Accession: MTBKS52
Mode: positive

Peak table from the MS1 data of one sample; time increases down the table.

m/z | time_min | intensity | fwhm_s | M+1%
637.637 | 16.22 | 3.3e1 | 6 | -
631.596 | 16.22 | 3.0e1 | 6 | -
430.910 | 16.22 | 2.5e1 | 7 | -
675.669 | 16.22 | 2.1e1 | 6 | -
671.614 | 16.22 | 2.0e1 | 5 | -
186.978 | 16.22 | 1.3e1 | 5 | -
644.598 | 16.23 | 4.8e1 | 5 | -
602.552 | 16.23 | 4.2e1 | 4 | -
676.658 | 16.23 | 3.9e1 | 5 | -
621.605 | 16.23 | 3.9e1 | 10 | -
143.964 | 16.23 | 3.8e1 | 4 | -
567.569 | 16.23 | 3.6e1 | 3 | -
577.537 | 16.23 | 3.3e1 | 4 | -
506.466 | 16.23 | 2.5e1 | 10 | -
484.488 | 16.23 | 1.5e1 | 6 | -
545.464 | 16.23 | 1.3e1 | 6 | -
486.506 | 16.23 | 1.2e1 | 8 | -
651.499 | 16.23 | 1.1e1 | 3 | -
642.589 | 16.24 | 4.4e1 | 10 | -
674.655 | 16.24 | 3.1e1 | 2 | -
338.341 | 16.24 | 2.8e1 | 5 | -
482.468 | 16.24 | 2.6e1 | 7 | -
397.295 | 16.24 | 2.3e1 | 4 | -
640.670 | 16.24 | 1.8e1 | 10 | -
715.189 | 16.24 | 1.4e1 | 5 | -
173.077 | 16.24 | 1.2e1 | 5 | -
304.297 | 16.24 | 1.0e1 | 4 | -
624.629 | 16.24 | 5.0e1 | 3 | -
638.650 | 16.24 | 4.7e1 | 7 | -
273.168 | 16.24 | 3.7e1 | 14 | -
581.566 | 16.24 | 3.4e1 | 3 | -
569.577 | 16.24 | 2.6e1 | 4 | -
700.657 | 16.24 | 2.4e1 | 4 | -
185.116 | 16.24 | 1.5e1 | 9 | -
650.648 | 16.25 | 5.2e1 | 6 | -
129.988 | 16.25 | 3.9e1 | 10 | -
600.557 | 16.25 | 3.2e1 | 4 | -
229.140 | 16.25 | 3.2e1 | 14 | -
691.694 | 16.25 | 2.3e1 | 8 | -
223.989 | 16.25 | 1.7e1 | 4 | -
627.568 | 16.25 | 1.6e1 | 3 | -
724.645 | 16.25 | 1.4e1 | 3 | -
614.551 | 16.26 | 2.7e1 | 5 | -
742.724 | 16.26 | 1.5e1 | 3 | -
595.593 | 16.27 | 3.8e1 | 3 | -
619.596 | 16.27 | 3.3e1 | 3 | -
617.567 | 16.27 | 2.9e1 | 7 | -
714.687 | 16.27 | 2.3e1 | 4 | 61
696.656 | 16.27 | 2.1e1 | 4 | -
593.585 | 16.28 | 4.4e1 | 4 | -
631.581 | 16.28 | 3.6e1 | 4 | -
672.627 | 16.28 | 3.2e1 | 6 | 69
603.568 | 16.28 | 3.1e1 | 8 | -
399.297 | 16.28 | 2.7e1 | 4 | -
542.565 | 16.28 | 2.6e1 | 7 | -
511.494 | 16.28 | 2.3e1 | 7 | -
716.707 | 16.28 | 2.0e1 | 4 | -
545.474 | 16.28 | 2.0e1 | 3 | -
457.308 | 16.28 | 1.8e1 | 11 | -
699.663 | 16.28 | 1.5e1 | 5 | -
678.685 | 16.29 | 4.7e1 | 21 | 41
646.616 | 16.29 | 4.7e1 | 5 | -
611.634 | 16.29 | 2.8e1 | 8 | -
718.707 | 16.29 | 2.7e1 | 6 | -
102.088 | 16.29 | 1.4e1 | 5 | -
636.161 | 16.29 | 1.0e1 | 3 | -
662.653 | 16.30 | 4.9e1 | 46 | 62
184.987 | 16.30 | 4.4e1 | 13 | -
577.551 | 16.30 | 3.1e1 | 3 | -
661.647 | 16.30 | 2.7e1 | 5 | -
471.333 | 16.30 | 2.6e1 | 10 | -
430.917 | 16.30 | 2.2e1 | 3 | -
217.109 | 16.30 | 1.7e1 | 4 | -
470.468 | 16.30 | 1.4e1 | 4 | -
509.491 | 16.30 | 1.0e1 | 4 | -
605.576 | 16.30 | 4.5e1 | 8 | -
623.629 | 16.30 | 3.6e1 | 8 | -
560.516 | 16.30 | 3.2e1 | 11 | -
730.728 | 16.30 | 2.4e1 | 9 | -
469.922 | 16.30 | 1.7e1 | 8 | -
393.299 | 16.30 | 1.2e1 | 5 | -
637.646 | 16.31 | 3.8e1 | 11 | -
539.524 | 16.31 | 3.2e1 | 6 | -
563.524 | 16.31 | 3.1e1 | 7 | -
597.608 | 16.31 | 2.9e1 | 3 | -
441.299 | 16.31 | 2.9e1 | 3 | -
629.560 | 16.31 | 2.8e1 | 7 | -
397.284 | 16.31 | 2.1e1 | 10 | -
145.955 | 16.31 | 1.6e1 | 6 | -
284.297 | 16.31 | 1.4e1 | 6 | -
513.523 | 16.31 | 1.4e1 | 7 | -
688.661 | 16.32 | 4.3e1 | 20 | -
658.624 | 16.32 | 4.3e1 | 10 | -
600.540 | 16.32 | 2.9e1 | 14 | -
103.959 | 16.32 | 2.7e1 | 7 | -
625.624 | 16.32 | 2.4e1 | 5 | -
643.585 | 16.32 | 2.2e1 | 3 | -
171.152 | 16.32 | 1.1e1 | 5 | -
393.307 | 16.32 | 1.0e1 | 4 | -
609.615 | 16.33 | 3.6e1 | 5 | -
